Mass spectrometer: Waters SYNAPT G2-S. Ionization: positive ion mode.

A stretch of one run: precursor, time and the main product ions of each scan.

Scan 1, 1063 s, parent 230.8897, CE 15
'140.920','1000'
'146.102','937'
'163.115','606'
'132.900','571'
'130.898','537'
'155.064','468'
'114.950','457'
'223.833','411'
'174.879','400'
'152.901','389'
'148.919','354'
'142.920','342'
'165.923','332'
'148.939','331'
'132.908','320'
'166.914','320'
'128.873','274'
'100.114','263'
'144.867','251'
'148.079','251'
'160.106','251'
'170.893','251'

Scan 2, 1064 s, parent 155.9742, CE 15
'113.964','1000'
'140.052','1000'
'143.072','763'
'131.046','610'
'117.957','356'
'112.920','305'
'113.941','288'

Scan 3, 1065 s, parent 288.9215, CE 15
'172.862','1000'
'251.046','635'
'158.885','413'
'218.159','413'
'165.054','359'
'214.826','341'
'117.121','311'
'213.882','305'
'157.900','281'
'198.892','281'
'128.873','263'
'170.902','258'
'186.891','249'
'126.158','240'
'122.005','232'
'200.823','228'
'230.892','225'
'190.874','210'
'221.793','210'
'249.050','204'
'184.938','198'
'133.049','186'

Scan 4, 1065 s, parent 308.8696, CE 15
'209.873','1000'
'261.844','946'
'210.878','684'
'224.916','592'
'204.906','581'
'122.948','562'
'174.899','527'
'277.225','438'
'165.997','411'
'194.114','411'
'274.893','375'
'217.857','366'
'144.928','348'
'176.884','348'
'242.924','348'
'291.908','348'
'202.928','330'
'213.853','330'
'222.012','330'
'117.972','312'
'202.842','303'
'250.882','303'

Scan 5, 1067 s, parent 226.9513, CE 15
'149.908','1000'
'151.906','812'
'148.966','791'
'155.118','755'
'212.953','717'
'130.929','698'
'152.924','660'
'134.899','585'
'135.908','509'
'192.983','509'
'150.911','490'
'132.990','472'
'125.027','453'
'169.909','453'
'148.912','447'
'156.890','434'
'166.959','433'
'121.967','396'
'194.036','396'
'152.953','377'
'114.036','358'
'132.907','358'

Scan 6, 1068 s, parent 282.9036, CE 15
'240.946','1000'
'213.923','700'
'111.115','509'
'198.854','436'
'143.904','418'
'196.848','418'
'252.118','418'
'246.882','409'
'186.912','400'
'140.914','373'
'172.860','345'
'160.920','336'
'175.918','318'
'126.920','309'
'214.070','309'
'222.938','304'
'202.913','291'
'236.855','291'
'157.100','282'
'190.886','282'
'244.866','282'
'178.905','273'

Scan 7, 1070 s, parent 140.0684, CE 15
'127.847','1000'
'100.957','591'
'120.024','365'
'106.946','313'

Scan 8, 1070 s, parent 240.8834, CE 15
'104.935','1000'
'121.067','860'
'178.086','589'
'133.911','533'
'150.960','533'
'136.904','458'
'110.073','346'
'130.925','271'
'132.904','271'
'216.942','271'
'173.195','243'
'124.958','215'
'172.934','206'
'155.020','205'
'152.970','187'
'155.080','187'
'162.911','187'
'169.977','187'
'154.925','178'
'178.942','159'
'222.934','159'
'154.901','150'

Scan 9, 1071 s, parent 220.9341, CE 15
'165.069','1000'
'140.961','718'
'118.916','481'
'148.909','481'
'117.968','427'
'119.993','358'
'171.114','313'
'134.960','305'
'137.019','305'
'147.908','282'
'132.905','275'
'141.960','267'
'138.965','253'
'120.952','218'
'142.917','208'
'142.922','201'
'180.974','168'
'201.965','168'
'182.064','167'
'113.942','160'
'180.918','160'
'203.068','159'

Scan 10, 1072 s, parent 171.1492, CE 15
'118.922','1000'
'111.984','711'
'108.964','622'
'114.950','622'
'115.961','578'
'120.952','467'
'130.067','467'
'120.102','311'

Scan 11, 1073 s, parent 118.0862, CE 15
'107.722','1000'
'104.267','571'
'105.034','254'
'118.085','254'

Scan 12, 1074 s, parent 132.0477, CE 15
'102.011','1000'
'113.562','889'
'132.049','583'

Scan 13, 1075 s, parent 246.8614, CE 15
'188.906','1000'
'144.916','768'
'100.927','486'
'208.915','361'
'149.905','261'
'128.066','208'
'156.888','188'
'206.913','165'
'118.916','133'
'118.921','131'
'134.910','125'
'144.968','125'
'130.911','122'
'117.071','119'
'186.910','111'
'158.888','105'
'163.920','97'
'188.866','97'
'142.069','94'
'160.915','94'
'150.911','91'
'180.955','88'

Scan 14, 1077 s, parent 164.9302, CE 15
'104.010','1000'
'134.993','893'
'108.961','713'
'123.015','643'

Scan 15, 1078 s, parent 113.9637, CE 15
'104.020','1000'
'100.337','678'
'110.745','611'
'100.823','322'

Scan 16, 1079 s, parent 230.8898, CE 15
'132.904','1000'
'149.909','680'
'194.934','677'
'128.945','556'
'174.128','556'
'124.919','554'
'191.932','475'
'131.906','333'
'143.927','333'
'172.937','293'
'194.948','283'
'173.106','282'
'130.903','273'
'104.951','263'
'215.064','263'
'112.901','242'
'123.987','232'
'220.871','232'
'175.938','231'
'192.945','230'
'148.908','222'
'134.893','212'

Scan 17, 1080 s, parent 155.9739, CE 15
'113.110','1000'
'114.966','385'
'139.030','359'

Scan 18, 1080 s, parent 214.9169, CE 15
'159.970','1000'
'122.951','708'
'161.978','639'
'124.958','611'
'135.904','417'
'100.966','402'
'140.959','402'
'136.904','375'
'116.932','292'
'175.987','292'
'120.965','264'
'158.973','222'
'131.973','208'
'140.953','208'
'200.886','208'
'110.951','194'

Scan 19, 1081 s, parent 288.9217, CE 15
'172.864','1000'
'229.873','516'
'230.908','458'
'156.892','398'
'157.898','361'
'172.859','360'
'211.892','335'
'151.081','290'
'144.869','277'
'251.018','272'
'105.955','271'
'175.883','271'
'117.866','264'
'173.866','258'
'229.886','258'
'249.990','258'
'207.895','251'
'145.102','238'
'130.958','232'
'156.887','214'
'128.873','213'
'130.875','213'

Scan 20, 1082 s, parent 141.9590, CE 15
'104.009','1000'
'103.957','256'
'100.933','209'
'112.021','163'

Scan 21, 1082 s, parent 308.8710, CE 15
'209.876','1000'
'210.878','858'
'252.904','400'
'226.904','296'
'214.828','278'
'272.892','244'
'198.919','197'
'233.194','191'
'192.871','186'
'176.877','174'
'274.890','173'
'202.875','168'
'212.886','168'
'232.900','168'
'194.186','162'
'218.878','162'
'219.875','162'
'251.903','162'
'205.867','156'
'198.873','151'
'220.110','151'
'147.996','150'

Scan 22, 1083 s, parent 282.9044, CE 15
'178.908','1000'
'264.099','886'
'200.926','772'
'250.969','633'
'202.903','620'
'156.889','607'
'169.100','607'
'186.103','607'
'271.128','595'
'165.010','570'
'263.902','557'
'209.870','519'
'194.112','468'
'134.098','467'
'232.910','443'
'202.942','430'
'247.895','430'
'177.004','418'
'177.889','418'
'180.872','405'
'242.927','392'
'128.893','380'

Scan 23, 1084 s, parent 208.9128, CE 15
'132.905','1000'
'185.933','868'
'149.907','660'
'150.917','627'
'122.948','566'
'194.022','566'
'138.963','547'
'166.914','547'
'140.953','472'
'124.971','406'
'168.959','406'
'120.967','349'
'112.931','330'
'192.097','330'
'122.971','311'
'140.960','311'
'144.057','274'
'120.957','263'
'104.956','255'
'128.943','245'
'150.043','236'
'148.912','217'

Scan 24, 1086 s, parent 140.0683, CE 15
'140.073','1000'

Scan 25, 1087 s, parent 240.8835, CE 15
'120.147','1000'
'126.024','716'
'126.875','612'
'194.767','612'
'104.016','522'
'207.071','522'
'187.096','492'
'180.934','478'
'141.072','433'
'135.906','418'
'173.060','358'
'193.018','343'
'152.902','328'
'155.086','328'
'135.044','327'
'180.868','299'
'114.005','284'
'133.915','284'
'196.893','284'
'202.891','269'
'142.929','254'
'153.067','239'

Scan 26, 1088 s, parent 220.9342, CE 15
'148.908','1000'
'182.973','703'
'132.903','684'
'150.928','588'
'118.919','569'
'138.964','569'
'171.926','380'
'147.901','370'
'191.064','351'
'180.986','332'
'186.909','323'
'205.912','323'
'164.986','304'
'164.063','283'
'140.959','275'
'161.909','275'
'206.913','275'
'122.948','256'
'162.912','256'
'142.948','247'
'178.993','237'
'148.915','232'

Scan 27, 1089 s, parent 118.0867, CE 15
'107.071','1000'
'118.083','926'
'118.087','723'
'100.036','381'
'102.015','381'
'105.984','357'

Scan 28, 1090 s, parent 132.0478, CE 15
'132.047','1000'
'128.946','109'

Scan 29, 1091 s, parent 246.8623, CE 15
'188.906','1000'
'160.914','828'
'208.914','425'
'156.889','396'
'145.046','356'
'162.910','351'
'190.946','339'
'166.945','305'
'218.085','293'
'230.131','270'
'210.951','259'
'184.927','253'
'168.926','241'
'144.911','237'
'165.913','224'
'183.927','218'
'206.918','218'
'180.898','213'
'214.912','201'
'173.899','195'
'133.906','194'
'144.918','194'

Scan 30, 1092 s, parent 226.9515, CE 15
'148.912','1000'
'134.892','599'
'180.009','522'
'167.918','470'
'149.913','450'
'128.895','436'
'132.904','436'
'149.905','432'
'106.976','428'
'130.896','428'
'170.939','385'
'184.921','385'
'192.977','359'
'147.054','316'
'151.040','299'
'184.089','299'
'120.994','265'
'170.903','257'
'166.922','248'
'224.886','248'
'166.956','231'
'146.916','230'
